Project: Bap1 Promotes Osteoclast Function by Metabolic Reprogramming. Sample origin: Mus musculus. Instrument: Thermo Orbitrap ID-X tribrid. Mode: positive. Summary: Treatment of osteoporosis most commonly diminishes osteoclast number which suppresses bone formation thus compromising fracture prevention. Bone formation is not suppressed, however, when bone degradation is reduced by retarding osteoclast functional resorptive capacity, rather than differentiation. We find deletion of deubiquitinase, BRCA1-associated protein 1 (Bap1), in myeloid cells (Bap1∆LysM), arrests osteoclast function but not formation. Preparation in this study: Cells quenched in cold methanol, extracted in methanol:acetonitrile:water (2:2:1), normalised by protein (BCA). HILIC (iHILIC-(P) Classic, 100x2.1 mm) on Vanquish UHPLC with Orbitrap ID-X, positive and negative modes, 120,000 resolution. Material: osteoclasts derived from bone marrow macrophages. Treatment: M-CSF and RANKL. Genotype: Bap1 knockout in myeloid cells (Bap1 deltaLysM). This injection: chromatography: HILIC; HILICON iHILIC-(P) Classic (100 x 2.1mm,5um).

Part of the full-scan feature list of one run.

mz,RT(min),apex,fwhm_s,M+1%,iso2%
132.107,5.96,5.3e4,12,-,-
132.056,5.96,5.2e4,14,-,-
132.092,5.96,4.4e4,15,-,-
132.113,5.96,4.0e4,12,-,-
87.079,5.96,3.1e4,12,-,-
132.070,5.99,8.9e4,15,-,-
635.101,5.99,8.6e4,12,-,-
112.023,5.99,7.7e4,10,-,-
264.145,5.99,6.6e4,9,-,-
115.050,5.99,5.6e4,15,-,-
560.340,6.02,1.6e5,10,-,-
487.299,6.02,8.2e4,9,-,-
118.123,6.02,6.5e4,9,-,-
282.120,6.02,6.5e4,16,-,-
132.096,6.02,3.8e4,15,-,-
810.133,6.04,1.3e5,7,-,-
570.325,6.07,1.3e5,9,32,-
83.060,6.07,9.6e4,24,-,-
336.088,6.07,4.6e4,12,-,-
130.069,6.07,2.0e4,9,-,-
285.672,6.10,6.9e4,11,-,-
743.086,6.10,6.8e4,9,136,-
206.127,6.10,3.7e4,11,-,-
411.246,6.10,3.0e4,7,-,-
122.071,6.10,2.9e4,16,-,-
87.055,6.13,8.8e4,24,-,-
293.146,6.13,4.2e4,9,-,-
178.123,6.13,1.5e4,11,-,-
172.116,6.13,1.4e4,32,-,-
74.024,6.16,1.4e5,11,-,-
73.791,6.16,1.2e5,9,-,-
73.790,6.16,1.1e5,9,-,-
130.052,6.16,1.0e5,11,-,-
148.073,6.16,9.5e4,7,-,-
130.053,6.16,8.9e4,9,-,-
147.081,6.16,8.0e4,9,-,-
242.077,6.16,7.7e4,9,-,-
162.076,6.16,3.1e4,9,-,-
131.047,6.16,2.6e4,9,-,-
227.642,6.16,2.2e4,9,-,-
147.080,6.19,1.4e5,9,-,-
627.358,6.19,1.0e5,11,-,-
314.182,6.19,1.0e5,9,-,-
686.098,6.19,8.8e4,12,-,-
189.123,6.19,7.1e4,11,-,-
331.125,6.19,4.6e4,7,-,-
473.120,6.19,4.5e4,9,-,-
476.161,6.19,4.0e4,7,-,-
274.069,6.19,2.9e4,9,-,-
111.055,6.19,2.3e4,20,-,-
85.028,6.19,2.0e4,7,-,-
276.169,6.19,1.9e4,9,-,-
332.562,6.19,1.8e4,9,-,-
569.314,6.22,1.6e5,9,56,-
306.130,6.22,9.5e4,9,-,-
357.225,6.22,8.2e4,11,-,-
360.150,6.22,5.6e4,9,-,-
219.098,6.22,5.5e4,7,-,-
81.045,6.22,3.9e4,122,-,-
365.105,6.22,3.8e4,9,-,-
819.151,6.22,2.2e4,7,-,-
127.039,6.22,1.7e4,9,-,-
96.044,6.22,1.6e4,14,-,-
143.082,6.22,1.1e4,34,-,-
367.150,6.25,1.6e5,9,20,-
227.187,6.25,9.5e4,11,-,-
391.201,6.25,7.0e4,9,-,-
427.140,6.25,5.3e4,7,-,-
148.074,6.25,3.7e4,11,-,-
69.033,6.25,2.6e4,11,-,-
717.382,6.25,2.0e4,9,-,-
298.097,6.25,1.4e4,30,-,-
146.118,6.28,1.1e5,14,-,-
168.044,6.28,9.9e4,9,-,-
117.066,6.28,5.4e4,13,-,-
72.044,6.28,5.2e4,11,-,-
235.093,6.28,3.4e4,9,-,-
373.219,6.28,1.4e4,7,-,-
405.209,6.31,1.4e5,11,16,-
194.085,6.31,6.7e4,25,12,-
173.021,6.31,5.9e4,11,-,-
724.364,6.31,4.4e4,11,-,-
160.108,6.31,4.0e4,9,-,-
286.158,6.31,3.6e4,11,45,-
274.103,6.31,3.3e4,9,-,-
232.140,6.31,3.2e4,7,-,-
393.162,6.31,2.5e4,9,-,-
714.389,6.31,2.0e4,11,-,-
198.149,6.31,2.0e4,59,-,-
118.065,6.31,1.9e4,13,-,-
416.251,6.31,1.8e4,7,-,-
144.077,6.31,1.7e4,11,-,-
190.119,6.31,1.7e4,21,-,-
386.240,6.31,1.3e4,11,-,-
345.213,6.31,1.2e4,11,-,-
98.984,6.34,1.5e5,7,-,-
184.069,6.34,1.4e5,13,-,-
171.113,6.34,1.2e5,37,-,-
184.068,6.34,1.0e5,7,-,-
414.091,6.34,7.5e4,9,-,-
